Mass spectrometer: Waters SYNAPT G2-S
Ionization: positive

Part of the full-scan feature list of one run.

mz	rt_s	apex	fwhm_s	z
336.346	1173	4.0e2	3	-
546.351	1173	3.4e2	4	-
397.299	1173	3.8e2	9	-
478.268	1174	6.0e2	6	-
550.314	1174	4.6e2	8	-
444.351	1174	4.5e2	4	-
688.521	1174	3.6e2	7	-
356.072	1174	4.8e2	3	-
657.222	1174	3.9e2	2	-
297.044	1175	3.1e2	6	-
466.817	1175	4.8e2	2	-
410.795	1175	4.1e2	4	-
562.314	1175	3.0e2	8	-
536.878	1175	3.9e2	5	-
223.028	1175	3.1e2	3	-
507.318	1175	5.4e2	2	-
529.382	1175	4.2e2	3	-
404.808	1175	3.7e2	5	-
532.387	1175	3.7e2	7	-
479.266	1176	4.6e2	11	-
519.327	1176	3.2e2	1	-
488.353	1176	4.2e2	2	-
396.260	1176	3.0e2	5	-
544.846	1176	3.8e2	1	-
368.258	1177	3.2e2	6	-
279.094	1177	4.7e2	6	-
564.331	1177	4.6e2	5	-
240.233	1177	3.4e2	6	-
376.262	1177	3.5e2	7	-
282.055	1177	5.0e2	10	-
395.766	1177	5.0e2	4	-
473.832	1177	5.3e2	4	-
478.268	1177	5.1e2	3	-
415.038	1177	4.4e2	7	-
383.301	1177	3.0e2	5	-
338.967	1179	3.8e2	3	-
283.048	1179	3.1e2	4	-
500.279	1180	3.0e2	11	-
633.390	1180	5.7e2	2	-
563.347	1180	4.8e2	7	-
